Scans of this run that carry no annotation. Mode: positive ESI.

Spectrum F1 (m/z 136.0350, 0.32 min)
- 53.9225 (2)
- 53.9397 (3)
- 68.9116 (2)
- 78.9971 (2)
- 80.9929 (2)
- 81.8983 (2)
- 84.9600 (9)
- 97.0076 (10)
- 99.0034 (15)
- 104.0091 (6)
- 111.0237 (2)
- 113.0189 (40)
- 117.9597 (3)
- 122.0193 (100)
- 126.9559 (6)
- 136.0351 (29)

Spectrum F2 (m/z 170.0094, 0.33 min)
- 55.9350 (10)
- 72.9372 (5)
- 80.9455 (6)
- 97.9694 (5)
- 98.9564 (5)
- 102.1367 (4)
- 109.0652 (8)
- 113.9637 (37)
- 116.9661 (15)
- 127.9793 (9)
- 131.9744 (17)
- 132.9780 (7)
- 134.9562 (5)
- 144.9781 (8)
- 144.9981 (8)
- 146.9932 (100)
- 147.9929 (6)
- 153.0137 (5)
- 165.0051 (5)

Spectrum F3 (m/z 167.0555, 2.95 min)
- 56.9653 (3)
- 84.9598 (100)
- 102.9703 (17)
- 120.9807 (5)
- 125.9866 (3)
- 143.9968 (3)
- 149.0450 (7)
- 151.0243 (3)
- 167.0555 (23)

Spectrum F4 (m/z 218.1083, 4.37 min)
- 66.0305 (4)
- 74.9861 (4)
- 104.9758 (4)
- 175.2074 (4)
- 202.0775 (5)
- 203.0852 (27)
- 218.1092 (100)

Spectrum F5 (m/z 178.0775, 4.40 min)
- 58.0658 (7)
- 119.0493 (18)
- 137.0960 (6)
- 167.9757 (5)
- 172.9530 (8)
- 178.0778 (100)

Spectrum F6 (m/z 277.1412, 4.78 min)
- 79.0792 (3)
- 84.0810 (3)
- 84.9597 (8)
- 91.0540 (10)
- 105.0698 (7)
- 117.0702 (5)
- 212.9463 (8)
- 230.9567 (6)
- 233.1316 (6)
- 277.1410 (100)

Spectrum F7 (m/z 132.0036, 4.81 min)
- 72.9374 (42)
- 80.9929 (6)
- 88.0043 (20)
- 89.0018 (10)
- 90.9031 (10)
- 90.9478 (19)
- 97.0089 (9)
- 99.0033 (46)
- 104.0077 (4)
- 107.9505 (6)
- 108.9574 (5)
- 113.9637 (24)
- 115.9644 (6)
- 119.1480 (5)
- 122.0192 (100)
- 125.9607 (6)

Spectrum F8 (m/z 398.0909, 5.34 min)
- 64.9779 (3)
- 95.9370 (2)
- 188.0494 (2)
- 194.9352 (2)
- 274.0741 (2)
- 276.0899 (5)
- 288.8682 (2)
- 298.0749 (19)
- 310.0767 (3)
- 316.0855 (72)
- 317.0893 (6)
- 328.0860 (10)
- 334.0957 (21)
- 339.1043 (2)
- 342.0649 (3)
- 346.0965 (5)
- 360.0769 (7)
- 370.0611 (12)
- 398.0912 (100)

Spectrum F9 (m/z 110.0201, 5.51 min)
- 67.0546 (3)
- 67.9353 (1)
- 72.9374 (3)
- 77.9989 (13)
- 79.0545 (1)
- 81.0702 (3)
- 86.0064 (3)
- 87.0041 (100)
- 88.0043 (2)
- 90.9477 (2)
- 96.0094 (8)
- 97.0094 (1)
- 100.0246 (1)
- 105.0032 (1)

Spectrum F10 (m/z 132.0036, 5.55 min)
- 71.9295 (9)
- 72.9375 (29)
- 88.0045 (40)
- 89.0019 (7)
- 90.9034 (9)
- 90.9479 (14)
- 97.0095 (32)
- 98.0073 (13)
- 99.0034 (50)
- 100.0243 (12)
- 104.0082 (5)
- 113.9636 (24)
- 115.9643 (8)
- 118.0346 (6)
- 122.0193 (100)

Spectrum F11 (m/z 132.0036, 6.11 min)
- 72.9374 (25)
- 87.0042 (6)
- 88.0043 (66)
- 88.9975 (5)
- 89.0021 (42)
- 90.9033 (17)
- 90.9479 (7)
- 97.0092 (39)
- 98.0072 (21)
- 99.0031 (43)
- 100.0242 (16)
- 113.9636 (18)
- 115.9643 (13)
- 117.9595 (7)
- 119.9782 (6)
- 121.9659 (5)
- 122.0192 (100)

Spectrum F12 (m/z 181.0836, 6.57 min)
- 56.9653 (42)
- 57.9351 (7)
- 58.9614 (4)
- 66.8991 (4)
- 97.9913 (14)
- 98.9613 (9)
- 113.9637 (6)
- 116.0020 (12)
- 116.9720 (100)
- 123.0418 (26)
- 134.0125 (6)
- 139.9880 (28)
- 140.0680 (5)
- 148.9615 (5)
- 181.0842 (15)

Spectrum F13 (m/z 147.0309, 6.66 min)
- 60.9869 (1)
- 64.9276 (2)
- 78.9972 (1)
- 97.0077 (4)
- 102.9894 (1)
- 105.9533 (1)
- 122.0192 (5)
- 123.9644 (12)
- 124.0150 (100)
- 125.0185 (1)
- 142.0256 (11)
- 147.0306 (3)

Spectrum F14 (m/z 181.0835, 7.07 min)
- 56.9653 (19)
- 57.9352 (6)
- 62.0374 (2)
- 62.0430 (2)
- 97.9915 (10)
- 98.9611 (6)
- 113.9635 (4)
- 116.0008 (3)
- 116.9719 (100)
- 123.0418 (18)
- 123.0810 (5)
- 134.0126 (3)
- 139.9878 (24)
- 140.0680 (5)
- 157.0174 (4)
- 175.0275 (3)
- 181.0841 (6)

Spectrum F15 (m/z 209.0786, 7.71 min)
- 56.0158 (5)
- 84.9598 (34)
- 86.0589 (6)
- 88.9411 (6)
- 117.9595 (100)
- 135.9702 (25)
- 149.0598 (9)
- 185.9971 (10)
- 209.0784 (11)

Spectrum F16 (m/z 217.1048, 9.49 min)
- 50.9838 (5)
- 61.0235 (5)
- 80.9480 (21)
- 137.9490 (6)
- 217.1046 (100)

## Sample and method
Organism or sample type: Pseudomonas psychrophila
Acquired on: Q Exactive
Preparation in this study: Bacterial SPE extracts; C18 reversed-phase UHPLC, Thermo Q Exactive, positive polarity LC-MS/MS.
Sample: method: C18 RP, positive, Q Exactive; material: standard mix; run type: standard
Study: Pseudomonas psychrophila strain JB418 W and M
Keywords: bacteria, cheese culture
